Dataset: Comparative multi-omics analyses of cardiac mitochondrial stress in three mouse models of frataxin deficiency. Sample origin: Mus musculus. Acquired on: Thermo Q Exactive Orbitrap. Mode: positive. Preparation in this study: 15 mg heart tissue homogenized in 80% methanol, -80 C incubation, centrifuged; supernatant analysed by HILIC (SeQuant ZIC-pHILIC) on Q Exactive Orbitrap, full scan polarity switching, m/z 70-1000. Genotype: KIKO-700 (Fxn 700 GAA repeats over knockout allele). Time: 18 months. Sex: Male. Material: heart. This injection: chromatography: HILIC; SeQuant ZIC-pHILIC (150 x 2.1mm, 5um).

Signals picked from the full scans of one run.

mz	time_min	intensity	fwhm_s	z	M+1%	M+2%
114.066	0.12	7.3e6	59	-	-	-
158.154	0.30	8.7e5	9	-	-	-
81.045	0.34	1.6e6	9	-	-	-
122.081	0.41	1.8e6	40	-	-	-
136.062	0.41	1.4e6	24	-	-	-
118.086	0.41	1.2e6	40	-	-	-
158.154	0.45	8.1e5	15	-	-	-
81.045	0.63	2.0e6	29	-	-	-
158.154	0.65	7.6e5	25	-	-	-
171.149	0.85	1.4e6	7	-	-	-
158.154	1.10	7.0e5	12	-	-	-
122.081	1.14	1.5e6	19	-	-	-
136.062	1.14	1.2e6	19	-	-	-
118.086	1.14	1.0e6	39	-	-	-
114.091	1.19	9.2e5	31	-	-	-
122.081	1.59	1.4e6	20	-	-	-
81.045	1.61	1.9e6	4	-	-	-
114.091	1.65	8.3e5	8	-	-	-
171.149	1.72	1.3e6	212	-	-	-
114.091	1.74	8.2e5	11	-	-	-
83.060	1.81	4.9e6	92	-	-	-
421.317	1.87	2.2e6	13	1	24	3
616.463	1.87	4.1e5	10	1	38	7
393.286	1.89	7.7e6	13	1	23	3
376.259	1.89	3.1e6	13	1	22	3
558.422	1.89	1.7e6	11	1	29	6
434.313	1.89	5.1e5	15	1	25	-
473.265	1.92	4.4e5	11	1	26	-
311.126	1.92	3.6e5	13	-	-	-
83.060	1.94	6.6e6	17	-	-	-
500.379	1.94	5.4e6	13	1	25	5
432.238	1.94	1.1e6	13	1	27	4
415.212	1.94	9.6e5	13	1	28	5
460.269	1.94	9.3e5	11	1	29	6
505.335	1.96	4.2e5	13	1	35	-
425.311	1.96	3.9e5	13	1	20	-
442.338	1.98	8.6e6	14	1	23	4
114.066	2.00	7.0e6	145	-	-	-
122.081	2.00	1.5e6	87	-	-	-
447.293	2.00	1.1e6	11	1	24	3
384.296	2.02	6.1e6	13	1	19	3
389.251	2.02	1.7e6	13	1	20	3
367.269	2.04	1.6e6	13	1	18	3
628.383	2.04	5.5e5	18	2	62	-
650.396	2.04	5.2e5	18	2	70	-
694.422	2.04	4.3e5	14	2	62	-
672.409	2.04	4.3e5	17	2	71	-
288.253	2.04	3.8e5	13	1	16	-
716.436	2.04	3.7e5	14	2	58	-
606.370	2.06	5.4e5	18	-	-	-
309.227	2.09	2.5e6	12	1	16	1
326.254	2.09	1.5e6	12	1	17	2
331.209	2.11	1.1e6	13	1	17	-
562.344	2.11	4.2e5	19	2	53	-
83.060	2.13	6.2e6	13	-	-	-
81.045	2.13	2.0e6	59	-	-	-
584.357	2.13	4.8e5	18	2	58	-
251.185	2.15	4.2e6	9	1	13	1
692.407	2.15	5.5e5	16	1	37	-
273.167	2.17	1.4e6	9	1	13	-
608.386	2.17	4.4e5	14	1	29	8
564.359	2.19	7.6e5	13	1	29	7
648.380	2.19	7.1e5	16	1	34	-
520.333	2.21	1.2e6	12	1	26	5
604.354	2.21	8.2e5	13	1	30	-
524.372	2.21	3.7e5	21	-	-	-
476.307	2.24	1.8e6	13	1	23	4
560.328	2.24	8.0e5	13	1	27	-
516.302	2.28	6.6e5	13	1	29	-
432.281	2.30	2.7e6	12	1	20	3
472.276	2.30	5.3e5	13	1	19	-
193.144	2.32	7.3e5	10	1	9	-
215.126	2.32	4.2e5	9	1	10	-
83.060	2.34	5.5e6	24	-	-	-
388.254	2.34	3.1e6	10	1	17	2
344.228	2.39	3.4e6	9	1	15	2
327.201	2.39	6.0e5	9	1	17	-
300.202	2.45	2.3e6	9	1	12	2
305.157	2.45	4.8e5	9	1	14	-
283.175	2.48	1.0e6	9	1	13	-
88.076	2.50	1.2e6	4	-	-	-
261.131	2.54	7.6e5	8	1	11	-
284.207	2.54	5.0e5	11	1	11	-
239.149	2.56	1.7e6	9	1	10	2
256.175	2.56	1.4e6	9	1	10	-
88.076	2.59	5.7e6	9	1	4	-
192.160	2.61	2.3e6	12	1	10	-
181.028	2.63	5.2e5	51	-	-	-
83.060	2.67	4.4e6	5	-	-	-
136.062	2.67	9.7e5	36	-	-	-
104.107	2.67	3.7e5	28	1	7	-
81.045	2.70	2.0e6	52	-	-	-
217.105	2.70	1.4e6	9	1	8	-
95.060	2.70	8.3e5	253	-	-	-
195.123	2.72	3.3e6	8	1	8	1
240.181	2.72	9.7e5	8	1	10	-
212.149	2.72	5.9e5	8	1	10	-
114.091	2.74	8.6e5	79	-	-	-
316.248	2.74	6.7e5	15	1	19	-
239.079	2.81	1.2e6	8	1	7	-
198.053	2.81	7.7e5	8	1	5	-
226.084	2.81	4.1e5	8	1	7	-
288.217	2.94	3.6e6	7	1	17	1
151.097	2.94	2.4e6	5	1	6	-
173.079	2.94	9.4e5	5	1	5	-
168.123	2.94	9.0e5	5	-	-	-
124.087	2.99	1.0e6	11	1	6	2
274.201	2.99	7.3e5	7	1	15	3
247.167	3.01	3.2e6	9	1	12	-
181.029	3.01	9.3e5	12	-	-	-
118.086	3.03	8.7e5	89	-	-	-
122.081	3.23	1.3e6	17	-	-	-
298.097	3.25	4.6e5	32	1	13	-
260.186	3.34	3.5e6	37	1	14	1
83.060	3.36	4.8e6	23	-	-	-
146.081	3.36	1.3e6	7	-	-	-
114.091	3.36	7.7e5	17	-	-	-
118.086	3.41	1.1e6	17	-	-	-
105.042	3.41	4.0e5	136	-	-	-
153.066	3.43	5.9e5	8	-	-	-
123.055	3.45	4.1e7	26	1	7	-
83.060	3.47	5.1e6	5	-	-	-
136.062	3.49	1.0e6	42	-	-	-
114.066	3.51	6.1e6	114	-	-	-
83.060	3.51	4.9e6	29	-	-	-
81.045	3.51	1.9e6	16	-	-	-
146.081	3.58	2.9e6	13	-	-	-
114.091	3.60	8.1e5	48	-	-	-
146.081	3.65	3.1e6	7	1	6	-
153.066	3.65	9.6e5	21	1	8	-
82.053	3.73	4.6e5	280	-	-	-
136.062	3.96	9.8e5	44	-	-	-
220.133	3.96	3.6e5	31	-	-	-
250.094	3.98	4.5e5	24	1	11	-
81.045	4.02	2.0e6	19	-	-	-
164.092	4.11	4.0e5	23	1	6	-
176.092	4.32	6.1e5	35	-	-	-
83.060	4.54	4.2e6	28	-	-	-
246.170	4.58	3.3e6	39	1	13	-
181.029	4.58	1.1e6	95	-	-	-
83.060	4.61	3.9e6	15	-	-	-
134.081	4.76	7.0e5	17	1	5	-
130.159	4.83	1.6e6	28	-	-	-
81.045	4.89	1.9e6	69	-	-	-
247.167	4.92	1.5e6	152	-	-	-
244.155	4.92	1.4e6	21	1	13	-
122.081	4.92	1.3e6	28	-	-	-
240.102	4.98	4.0e6	20	1	16	-
208.100	5.00	8.2e6	18	1	9	5
83.060	5.00	5.2e6	20	-	-	-
230.082	5.00	9.5e5	20	1	9	-
150.113	5.11	1.5e6	11	1	7	-
165.051	5.13	9.3e5	64	1	4	-
123.055	5.15	2.7e6	124	-	-	-
114.091	5.15	9.0e5	80	-	-	-
118.086	5.20	1.0e6	9	-	-	-
232.145	5.20	3.5e5	17	-	-	-
232.154	5.24	5.5e7	18	1	12	1
254.136	5.24	4.6e5	17	1	16	-
126.022	5.30	3.8e5	6	-	-	-
160.133	5.32	9.8e5	17	1	10	-
268.085	5.32	5.9e5	22	-	-	-
122.081	5.34	1.7e6	27	-	-	-
95.060	5.34	6.2e5	5	1	13	-
83.060	5.36	7.0e6	31	-	-	-
407.099	5.36	4.7e5	28	-	-	-
268.104	5.38	2.7e8	19	1	11	1
269.102	5.38	3.0e6	20	-	-	-
105.042	5.38	7.7e5	32	-	-	-
350.095	5.38	6.9e5	24	1	25	19
479.192	5.38	4.2e5	20	1	23	-
290.086	5.40	2.0e6	18	1	11	-
234.077	5.40	1.1e6	18	1	7	-
633.169	5.40	4.2e5	17	1	27	-
177.088	5.40	3.5e5	24	-	-	-
268.092	5.41	1.6e6	16	-	-	-
268.080	5.41	4.0e5	17	-	-	-
118.086	5.43	1.3e6	16	-	-	-
230.139	5.52	1.5e6	16	1	13	-
136.062	5.54	2.7e7	27	1	6	-
137.059	5.56	5.3e5	27	1	7	-
276.181	5.58	4.6e6	12	1	14	1
81.045	5.58	1.8e6	41	-	-	-
118.086	5.58	1.7e6	24	1	6	-
124.087	5.60	4.9e5	42	1	9	-
114.091	5.66	7.2e5	17	-	-	-
181.029	5.70	2.6e6	62	-	-	-
227.125	5.77	3.4e6	13	1	8	-
172.119	5.77	1.0e6	14	1	8	-
114.066	5.79	3.1e7	17	1	4	-
136.048	5.79	1.5e6	17	1	4	-
95.060	5.79	7.3e5	194	-	-	-
210.134	5.81	6.1e5	17	1	9	-
218.139	6.01	5.9e7	14	1	11	1
122.081	6.01	1.7e6	21	-	-	-
146.118	6.03	9.1e6	15	1	0	-
147.121	6.03	7.0e5	18	1	5	-
240.121	6.03	5.6e5	15	1	10	-
158.118	6.05	4.6e6	15	1	9	-
216.171	6.05	4.9e5	14	1	12	-
218.128	6.05	4.0e5	15	1	9	-
218.148	6.05	3.7e5	14	-	-	-
137.046	6.09	3.6e5	18	-	-	-
241.155	6.13	6.6e6	19	1	13	1
229.155	6.22	1.4e8	16	1	12	1
83.060	6.22	7.0e6	25	1	5	-
181.029	6.22	3.3e6	51	-	-	-
122.081	6.22	2.0e6	10	-	-	-
81.045	6.22	1.8e6	45	-	-	-
230.153	6.22	1.0e6	15	-	-	-
251.137	6.24	2.4e6	13	1	12	-
457.302	6.24	2.4e6	10	1	23	4
165.051	6.24	1.6e6	57	-	-	-
318.191	6.24	3.6e5	13	1	17	-
138.043	6.26	4.0e5	6	-	-	-
181.010	6.32	4.7e5	19	-	-	-
276.181	6.34	1.4e6	14	1	15	-
178.073	6.34	4.3e5	17	1	14	-
137.046	6.36	3.5e7	19	1	5	-
122.081	6.36	1.8e6	13	-	-	-
295.066	6.39	2.4e6	15	1	10	-
200.054	6.39	2.0e6	18	1	8	-
273.084	6.39	5.1e5	13	1	12	-
159.028	6.41	8.4e6	14	1	5	-
83.060	6.41	5.4e6	24	-	-	-
276.041	6.41	4.0e5	18	-	-	-
175.002	6.43	9.7e5	18	1	6	-
144.102	6.45	3.9e5	4	-	-	-
184.057	6.54	5.2e5	23	-	-	-
178.086	6.54	4.5e5	14	1	10	-
200.034	6.56	1.1e6	21	1	6	-
241.061	6.56	6.0e5	22	1	7	-
203.063	6.56	4.9e5	19	1	12	16
174.160	6.58	4.1e5	13	1	10	-
144.102	6.62	1.4e7	14	1	0	-
202.155	6.62	1.5e6	14	1	10	-
145.105	6.62	1.1e6	14	1	2	-
262.165	6.75	6.0e6	10	1	13	1
215.139	6.75	8.5e5	43	1	14	-
219.171	6.75	8.5e5	8	1	9	-
105.042	6.75	5.2e5	216	-	-	-
166.086	6.77	1.6e7	14	1	9	-
76.076	6.77	2.0e6	9	1	4	-
132.102	6.77	5.6e5	32	-	-	-
120.081	6.80	4.7e6	12	1	8	44
151.144	6.82	3.5e6	10	1	6	-
76.076	6.90	1.0e6	6	-	-	-
205.121	6.90	9.8e5	6	-	-	-
122.081	6.92	1.9e6	9	-	-	-
204.110	6.94	8.5e5	19	-	-	-
204.115	6.96	2.4e6	14	1	9	-
204.107	6.96	5.1e5	15	-	-	-
226.105	6.98	4.3e6	15	1	11	-
86.096	6.98	1.9e6	8	1	6	-
85.028	6.98	7.1e5	11	-	-	-
204.123	7.01	3.9e8	16	1	10	1
407.239	7.01	8.3e6	10	1	22	3
83.060	7.01	6.1e6	28	-	-	-
145.050	7.01	6.2e5	16	-	-	-
173.129	7.01	5.4e5	14	-	-	-
132.102	7.03	1.9e7	14	1	6	1
205.121	7.03	1.3e6	11	-	-	-
432.271	7.03	6.4e5	14	-	-	-
181.029	7.05	4.9e6	38	-	-	-
119.090	7.07	8.7e5	5	-	-	-
140.068	7.07	4.5e5	5	-	-	-
165.051	7.09	2.3e6	44	-	-	-
86.096	7.09	1.3e6	7	-	-	-
114.091	7.09	7.8e5	79	-	-	-
321.202	7.11	1.3e6	9	1	15	-
138.043	7.15	5.3e5	7	-	-	-
408.083	7.15	4.6e5	24	-	-	-
122.081	7.17	2.0e6	6	-	-	-
136.062	7.17	1.8e6	20	-	-	-
118.086	7.19	6.0e7	14	1	0	-
140.068	7.19	1.5e6	12	1	6	-
408.149	7.19	3.5e5	12	1	18	-
537.170	7.21	4.5e6	12	1	20	5
119.090	7.21	3.3e6	14	1	2	-
269.088	7.23	2.1e7	15	1	11	1
176.140	7.23	5.3e6	14	1	8	3
220.118	7.23	4.2e6	14	1	10	-
242.100	7.23	9.9e5	12	1	13	-
138.043	7.23	7.4e5	11	1	6	-
178.073	7.23	6.4e5	15	1	12	-
137.046	7.25	5.1e7	16	1	6	-
559.152	7.25	4.1e6	15	1	24	5
122.081	7.25	2.1e6	5	-	-	-
81.045	7.25	1.5e6	25	-	-	-
218.139	7.25	4.2e5	14	1	14	-
118.082	7.25	3.6e5	10	-	-	-
291.070	7.29	1.1e7	21	1	10	-
332.097	7.29	1.9e6	20	1	14	-
307.044	7.32	1.5e6	20	1	10	6
123.055	7.34	2.3e6	30	-	-	-
248.149	7.36	4.8e7	14	1	12	1
327.141	7.36	6.7e5	16	1	12	-
83.060	7.42	5.1e6	21	-	-	-
136.062	7.42	1.7e6	23	-	-	-
138.055	7.42	1.0e6	5	-	-	-
155.054	7.42	5.2e5	11	-	-	-
176.128	7.44	7.0e6	13	1	8	-
123.055	7.46	2.0e6	32	-	-	-
222.005	7.57	6.7e5	90	1	8	-
138.055	7.66	3.8e6	19	1	8	-
166.087	7.66	8.9e5	15	1	10	-
112.051	7.72	1.9e6	14	1	4	-
292.176	7.72	5.2e5	12	1	14	-
244.093	7.74	3.3e6	14	1	9	11
205.097	7.74	2.6e6	14	1	12	-
188.071	7.74	1.6e6	15	1	13	-
302.146	7.74	3.8e5	14	1	11	-
83.060	7.76	4.3e6	18	-	-	-
487.179	7.76	4.2e5	9	1	19	10
150.059	7.79	7.3e6	12	1	5	5
266.075	7.79	1.7e6	12	1	9	-
133.032	7.79	8.5e5	13	1	6	4
180.033	7.85	3.9e5	15	1	11	-
136.062	7.89	1.7e6	11	-	-	-
81.045	7.91	1.5e6	77	-	-	-
123.055	8.00	1.8e6	6	-	-	-
136.062	8.02	1.6e6	5	-	-	-
196.097	8.02	1.2e6	14	1	12	-
74.097	8.04	4.3e5	52	1	6	-
104.071	8.06	1.2e6	26	1	5	-
123.055	8.10	1.8e6	6	-	-	-
148.097	8.10	3.8e5	16	-	-	-
130.087	8.12	1.6e6	10	1	7	-
192.123	8.27	4.0e5	14	1	8	79
122.081	8.31	2.5e6	67	-	-	-
136.062	8.31	1.6e6	17	-	-	-
130.159	8.31	7.0e5	69	-	-	-
184.064	8.31	6.1e5	14	1	6	6
176.128	8.31	5.6e5	15	1	7	-
171.113	8.31	3.8e5	84	-	-	-
118.086	8.33	1.3e7	15	1	6	-
241.155	8.33	6.1e6	16	1	13	1
170.093	8.33	5.7e6	11	1	8	1
124.087	8.33	8.1e5	15	1	8	-
72.081	8.33	6.5e5	14	1	6	-
123.055	8.35	2.0e6	16	-	-	-
104.107	8.37	2.2e6	4	-	-	-
116.071	8.39	2.0e7	7	1	0	-
160.097	8.39	3.3e6	11	1	7	-
136.062	8.39	1.5e6	5	-	-	-
117.074	8.39	1.2e6	12	1	7	-
105.110	8.41	5.1e5	4	-	-	-
306.081	8.43	1.5e6	12	1	11	-
284.099	8.43	1.5e6	16	1	11	-
152.057	8.43	1.1e6	15	1	6	-
123.055	8.47	1.7e6	5	-	-	-
136.062	8.47	1.4e6	5	-	-	-
123.055	8.53	1.8e6	6	-	-	-
167.049	8.55	4.7e5	120	-	-	-
104.107	8.57	3.8e7	12	1	0	-
83.060	8.57	4.7e6	5	-	-	-
105.110	8.57	2.3e6	11	1	2	-
81.045	8.57	1.3e6	5	-	-	-
241.050	8.57	1.3e6	90	1	8	-
230.153	8.57	6.7e5	17	-	-	-
225.072	8.57	4.9e5	139	1	12	16
166.052	8.57	3.8e5	91	1	11	-
229.155	8.59	1.1e8	16	1	12	1
181.029	8.59	6.7e6	114	1	7	-
222.055	8.59	3.7e6	167	1	9	-
206.078	8.59	1.9e6	141	1	5	-
136.062	8.59	1.6e6	11	-	-	-
251.137	8.59	7.6e5	15	1	10	-
200.023	8.59	5.3e5	131	1	8	-
83.060	8.61	3.9e6	7	-	-	-
165.051	8.66	3.5e6	137	-	-	-
225.030	8.66	8.2e5	23	-	-	-
140.002	8.68	6.3e5	123	-	-	-
162.104	8.74	1.7e6	7	-	-	-
162.099	8.74	3.8e5	21	-	-	-
83.060	8.78	4.7e6	7	-	-	-
162.105	8.78	2.0e6	9	-	-	-
162.102	8.78	4.8e5	10	-	-	-
301.107	8.82	4.1e5	14	1	10	-
162.113	8.84	3.7e8	17	1	8	1
160.134	8.84	4.9e7	15	1	0	1
323.218	8.84	4.2e6	11	1	17	1
161.137	8.84	4.2e6	15	1	4	-
184.095	8.84	3.3e6	15	1	9	-
321.239	8.84	1.3e6	10	1	17	-
81.045	8.84	1.2e6	16	-	-	-
83.060	8.86	5.3e6	24	-	-	-
163.110	8.86	1.3e6	18	-	-	-
146.118	8.88	8.2e6	17	1	8	-
104.107	8.90	6.3e7	5	-	-	-
265.212	8.90	5.2e6	11	1	13	-
104.110	8.94	6.2e5	9	-	-	-
105.110	8.96	5.1e6	9	1	2	-
81.045	8.96	1.3e6	14	-	-	-
122.076	8.96	6.8e5	19	-	-	-
243.184	8.96	5.4e5	7	-	-	-
182.081	8.98	2.4e6	17	1	9	-
104.111	8.98	5.8e5	6	-	-	-
123.055	9.00	1.9e6	50	-	-	-
341.123	9.00	1.1e6	17	1	11	-
